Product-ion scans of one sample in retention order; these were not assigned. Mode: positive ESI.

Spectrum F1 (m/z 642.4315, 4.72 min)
* [512.192, 87]
* [513.195, 114]
* [569.260, 132]
* [625.322, 999]

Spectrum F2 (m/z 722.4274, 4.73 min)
* [102.128, 250]
* [509.185, 82]
* [565.246, 62]
* [621.310, 999]
* [722.422, 661]

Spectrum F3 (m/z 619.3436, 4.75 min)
* [149.130, 172]
* [560.189, 999]

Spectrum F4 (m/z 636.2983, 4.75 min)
* [219.173, 430]
* [223.045, 120]
* [271.209, 88]
* [335.180, 49]
* [565.244, 127]
* [601.435, 262]
* [619.442, 333]
* [619.456, 266]
* [619.489, 67]
* [621.290, 999]
* [621.318, 766]
* [621.340, 133]

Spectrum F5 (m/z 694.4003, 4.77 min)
* [74.098, 105]
* [579.534, 322]
* [621.312, 38]
* [694.398, 999]

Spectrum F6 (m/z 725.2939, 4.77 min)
* [623.318, 47]
* [624.318, 82]
* [643.291, 999]
* [684.236, 48]
* [725.294, 516]

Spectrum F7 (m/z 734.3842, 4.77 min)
* [509.188, 50]
* [621.311, 999]
* [734.389, 830]

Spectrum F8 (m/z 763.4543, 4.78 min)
* [143.117, 107]
* [143.154, 999]
* [643.283, 67]
* [703.297, 362]
* [763.448, 576]

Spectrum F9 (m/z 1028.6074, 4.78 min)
* [565.248, 78]
* [621.310, 999]
* [638.337, 440]
* [1028.613, 233]

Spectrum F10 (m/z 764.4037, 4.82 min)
* [143.153, 172]
* [144.156, 46]
* [306.278, 97]
* [509.183, 103]
* [565.246, 129]
* [579.533, 61]
* [621.307, 999]
* [663.320, 190]
* [704.302, 59]

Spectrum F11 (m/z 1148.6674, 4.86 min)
* [527.367, 66]
* [528.372, 79]
* [643.289, 270]
* [644.291, 313]
* [1148.675, 999]

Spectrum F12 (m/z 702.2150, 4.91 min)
* [184.072, 116]
* [207.032, 17]
* [223.064, 91]
* [266.997, 34]
* [281.050, 100]
* [297.085, 46]
* [341.018, 156]
* [355.070, 347]
* [369.231, 24]
* [371.101, 361]
* [429.089, 262]
* [445.122, 282]
* [463.134, 39]
* [519.144, 42]
* [643.293, 284]
* [651.121, 22]
* [651.165, 21]
* [667.142, 17]
* [667.181, 106]
* [667.371, 17]
* [685.508, 34]
* [702.214, 999]

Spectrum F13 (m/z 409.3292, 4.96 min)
* [71.086, 49]
* [149.023, 892]
* [150.026, 423]
* [151.074, 46]
* [165.087, 75]
* [167.033, 124]
* [168.036, 64]
* [179.106, 42]
* [191.104, 41]
* [251.160, 57]
* [262.149, 75]
* [279.156, 80]
* [280.160, 90]
* [321.246, 44]
* [391.321, 40]
* [392.288, 999]
* [409.331, 518]

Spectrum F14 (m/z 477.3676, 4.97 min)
* [59.063, 343]
* [147.024, 16]
* [167.065, 30]
* [223.047, 18]
* [234.083, 21]
* [239.135, 94]
* [335.181, 25]
* [361.093, 51]
* [404.244, 20]
* [417.157, 58]
* [417.352, 27]
* [427.374, 28]
* [459.356, 22]
* [460.282, 58]
* [477.374, 999]

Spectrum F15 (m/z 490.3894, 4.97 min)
* [100.112, 496]
* [212.995, 33]
* [240.088, 26]
* [305.127, 40]
* [317.108, 20]
* [318.119, 20]
* [361.189, 22]
* [391.289, 78]
* [417.241, 52]
* [430.390, 24]
* [455.361, 24]
* [473.277, 25]
* [473.342, 160]
* [490.395, 999]

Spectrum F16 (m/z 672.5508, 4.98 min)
* [253.190, 28]
* [267.283, 20]
* [271.212, 25]
* [307.239, 43]
* [335.226, 23]
* [335.241, 50]
* [353.247, 196]
* [371.259, 356]
* [389.267, 441]
* [432.307, 101]
* [637.529, 31]
* [655.527, 89]
* [672.551, 999]

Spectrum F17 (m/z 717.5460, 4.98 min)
* [97.076, 11]
* [184.072, 223]
* [383.243, 14]
* [616.173, 210]
* [699.543, 17]
* [715.257, 12]
* [717.549, 999]

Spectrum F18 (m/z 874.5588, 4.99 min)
* [597.490, 516]
* [857.519, 133]
* [874.559, 999]

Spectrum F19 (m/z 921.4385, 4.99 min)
* [301.140, 416]
* [643.291, 999]
* [921.444, 993]

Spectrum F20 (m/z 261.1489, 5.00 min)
* [95.086, 143]
* [98.975, 939]
* [99.980, 587]
* [140.007, 999]
* [158.995, 231]
* [159.031, 278]
* [216.965, 324]
* [220.056, 436]
* [226.144, 552]
* [244.111, 115]

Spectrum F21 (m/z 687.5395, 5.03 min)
* [149.023, 299]
* [150.028, 80]
* [167.033, 78]
* [184.073, 332]
* [205.087, 80]
* [279.157, 293]
* [280.163, 193]
* [391.284, 533]
* [392.286, 773]
* [687.537, 999]

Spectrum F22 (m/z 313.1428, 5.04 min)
* [91.054, 755]
* [105.025, 65]
* [149.022, 999]
* [205.087, 364]

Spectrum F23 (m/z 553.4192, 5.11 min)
* [59.062, 459]
* [134.064, 39]
* [367.887, 87]
* [494.232, 101]
* [518.516, 77]
* [535.487, 79]
* [536.338, 197]
* [553.411, 999]

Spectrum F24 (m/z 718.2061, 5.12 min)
* [184.074, 72]
* [616.176, 999]
* [718.203, 211]

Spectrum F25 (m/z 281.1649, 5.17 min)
* [149.022, 506]
* [150.026, 637]
* [151.027, 999]
* [206.089, 79]
* [207.091, 194]
* [281.164, 210]

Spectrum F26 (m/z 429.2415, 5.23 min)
* [59.061, 25]
* [88.115, 9]
* [128.953, 11]
* [163.112, 33]
* [165.090, 197]
* [175.117, 18]
* [177.081, 14]
* [179.101, 24]
* [205.118, 21]
* [219.141, 13]
* [371.167, 16]
* [383.324, 17]
* [383.334, 12]
* [411.377, 20]
* [412.352, 10]
* [429.240, 999]

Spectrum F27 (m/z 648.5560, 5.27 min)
* [319.239, 40]
* [337.255, 119]
* [355.261, 801]
* [373.272, 847]
* [391.283, 999]
* [631.530, 147]
* [648.558, 436]

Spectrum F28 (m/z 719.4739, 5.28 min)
* [184.072, 694]
* [219.172, 136]
* [441.302, 49]
* [558.176, 41]
* [616.175, 241]
* [617.181, 999]
* [618.183, 59]
* [683.561, 46]
* [702.440, 93]
* [702.469, 44]
* [719.478, 175]

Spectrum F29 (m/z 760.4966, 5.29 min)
* [184.073, 198]
* [701.556, 83]
* [702.562, 999]

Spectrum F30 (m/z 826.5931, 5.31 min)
* [184.072, 113]
* [808.582, 576]
* [826.588, 999]

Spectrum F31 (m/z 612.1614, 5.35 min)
* [207.029, 106]
* [223.062, 318]
* [266.998, 46]
* [281.049, 835]
* [297.084, 547]
* [299.064, 106]
* [355.069, 802]
* [371.094, 61]
* [373.085, 84]
* [595.136, 304]
* [612.169, 999]

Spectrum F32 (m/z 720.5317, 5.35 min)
* [184.073, 157]
* [185.074, 42]
* [307.238, 99]
* [325.253, 154]
* [335.235, 202]
* [343.264, 87]
* [353.245, 226]
* [371.261, 142]
* [427.287, 46]
* [445.295, 160]
* [463.306, 575]
* [540.493, 93]
* [540.513, 41]
* [557.166, 47]
* [558.506, 240]
* [616.174, 421]
* [617.191, 42]
* [618.178, 151]
* [621.323, 158]
* [621.349, 359]
* [674.221, 54]
* [703.547, 999]

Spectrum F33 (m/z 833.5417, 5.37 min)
* [179.107, 77]
* [184.073, 71]
* [217.158, 45]
* [219.172, 348]
* [235.164, 68]
* [346.167, 37]
* [362.174, 50]
* [552.334, 58]
* [564.343, 108]
* [592.261, 27]
* [610.302, 27]
* [648.511, 32]
* [704.408, 33]
* [770.492, 26]
* [775.580, 38]
* [782.486, 66]
* [798.498, 56]
* [799.507, 62]
* [802.505, 27]
* [816.493, 34]
* [816.524, 31]
* [833.537, 999]

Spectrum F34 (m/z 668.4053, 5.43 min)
* [159.077, 49]
* [215.142, 56]
* [253.122, 71]
* [539.257, 79]
* [595.315, 350]
* [651.375, 999]
* [668.404, 231]

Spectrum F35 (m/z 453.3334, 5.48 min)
* [102.129, 18]
* [187.035, 171]
* [352.354, 44]
* [408.981, 10]
* [435.370, 19]
* [435.396, 7]
* [453.334, 999]

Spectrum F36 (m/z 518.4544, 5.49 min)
* [88.113, 226]
* [128.119, 19]
* [159.067, 35]
* [163.035, 28]
* [240.129, 17]
* [346.024, 20]
* [367.350, 84]
* [385.342, 22]
* [414.280, 34]
* [431.336, 102]
* [431.360, 46]
* [431.370, 23]
* [438.381, 35]
* [459.241, 71]
* [459.263, 18]
* [483.361, 24]
* [518.453, 999]

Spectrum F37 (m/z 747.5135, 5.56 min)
* [184.073, 163]
* [301.142, 999]
* [469.366, 561]
* [689.552, 693]
* [747.522, 621]

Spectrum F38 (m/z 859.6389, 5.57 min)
* [413.266, 999]
* [469.364, 172]

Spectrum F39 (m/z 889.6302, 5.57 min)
* [759.570, 804]
* [831.569, 42]
* [871.628, 257]
* [889.627, 999]

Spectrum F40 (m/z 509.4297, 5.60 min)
* [57.074, 14]
* [59.062, 290]
* [71.086, 14]
* [119.030, 20]
* [119.082, 12]
* [149.023, 14]
* [165.088, 18]
* [177.091, 25]
* [179.106, 24]
* [251.168, 17]
* [275.193, 13]
* [279.207, 41]
* [373.313, 15]
* [391.327, 24]
* [409.332, 67]
* [409.348, 17]
* [451.378, 209]
* [509.434, 999]

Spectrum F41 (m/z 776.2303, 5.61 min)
* [184.072, 106]
* [223.065, 43]
* [266.994, 35]
* [281.051, 135]
* [341.008, 49]
* [341.025, 41]
* [355.071, 243]
* [371.099, 276]
* [389.126, 28]
* [429.084, 112]
* [445.119, 154]
* [503.100, 72]
* [503.125, 56]
* [519.136, 50]
* [571.471, 83]
* [593.454, 429]
* [643.483, 30]
* [717.445, 449]
* [730.508, 38]
* [730.537, 118]
* [741.190, 124]
* [776.234, 999]

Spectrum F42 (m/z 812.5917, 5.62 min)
* [184.074, 172]
* [601.518, 96]
* [752.503, 73]
* [754.537, 999]
* [794.608, 50]
* [804.551, 124]

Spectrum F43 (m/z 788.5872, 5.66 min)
* [184.072, 143]
* [730.534, 999]
* [788.577, 604]

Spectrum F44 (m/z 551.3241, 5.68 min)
* [327.077, 134]
* [383.141, 260]
* [439.201, 680]
* [495.264, 488]
* [551.327, 999]

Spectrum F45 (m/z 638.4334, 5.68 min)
* [88.113, 180]
* [335.179, 40]
* [453.129, 48]
* [509.182, 168]
* [565.248, 136]
* [621.305, 860]
* [638.431, 999]

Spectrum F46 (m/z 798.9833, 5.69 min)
* [149.021, 68]
* [184.072, 999]
* [391.266, 163]
* [391.283, 248]
* [391.302, 118]
* [392.294, 152]
* [616.494, 212]
* [738.567, 93]
* [756.553, 94]
* [778.542, 71]
* [781.567, 119]

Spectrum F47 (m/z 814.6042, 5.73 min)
* [184.073, 114]
* [756.552, 999]
* [814.600, 271]

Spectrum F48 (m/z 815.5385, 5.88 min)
* [184.072, 203]
* [757.554, 418]
* [806.568, 999]
* [807.571, 959]
* [808.574, 103]

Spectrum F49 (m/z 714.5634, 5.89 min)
* [184.072, 506]
* [542.491, 147]
* [573.484, 242]
* [666.480, 389]
* [703.571, 999]
* [704.585, 58]

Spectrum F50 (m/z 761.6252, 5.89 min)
* [184.073, 204]
* [703.572, 999]

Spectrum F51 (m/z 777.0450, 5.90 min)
* [184.073, 157]
* [542.483, 58]
* [542.506, 44]
* [645.500, 78]
* [666.486, 247]
* [725.553, 999]
* [726.556, 104]
* [726.587, 42]
* [762.560, 64]
* [769.468, 99]
* [777.036, 198]

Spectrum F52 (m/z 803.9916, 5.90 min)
* [146.981, 58]
* [184.073, 758]
* [185.076, 56]
* [599.500, 136]
* [621.482, 696]
* [745.476, 807]
* [745.555, 194]
* [782.567, 883]
* [783.570, 999]
* [784.570, 434]

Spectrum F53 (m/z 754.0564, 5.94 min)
* [184.072, 571]
* [542.492, 98]
* [621.485, 78]
* [666.482, 212]
* [703.574, 860]
* [704.567, 79]
* [707.530, 70]
* [725.552, 999]
* [726.556, 132]
* [745.480, 83]
* [745.537, 55]
* [754.061, 208]

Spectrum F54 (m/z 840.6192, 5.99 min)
* [184.073, 102]
* [782.568, 999]
* [840.609, 358]

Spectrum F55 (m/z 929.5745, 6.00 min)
* [651.532, 161]
* [652.537, 999]
* [912.570, 218]

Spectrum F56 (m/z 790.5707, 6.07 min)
* [184.072, 188]
* [369.351, 679]
* [404.388, 280]
* [732.552, 999]
* [790.579, 777]

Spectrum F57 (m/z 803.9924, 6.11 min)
* [184.072, 999]
* [185.078, 67]
* [219.180, 50]
* [413.262, 92]
* [624.587, 57]
* [745.474, 304]
* [782.527, 69]
* [782.559, 216]
* [782.592, 206]
* [783.558, 554]
* [783.589, 248]
* [784.554, 164]

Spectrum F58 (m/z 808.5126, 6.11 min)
* [125.000, 89]
* [184.073, 999]
* [185.075, 508]
* [186.077, 307]
* [805.996, 192]

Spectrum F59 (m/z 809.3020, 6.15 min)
* [125.000, 47]
* [184.073, 999]
* [185.076, 477]
* [186.078, 312]
* [187.080, 41]
* [806.995, 80]

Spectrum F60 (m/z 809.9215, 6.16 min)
* [184.073, 999]
* [185.076, 481]
* [186.078, 323]
* [187.081, 43]
* [806.997, 85]

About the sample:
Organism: Mus musculus
Time: 16 weeks of age
Strain: C57BL/6
Treatment: high-fat diet plus streptozotocin
Material: plasma
Dataset: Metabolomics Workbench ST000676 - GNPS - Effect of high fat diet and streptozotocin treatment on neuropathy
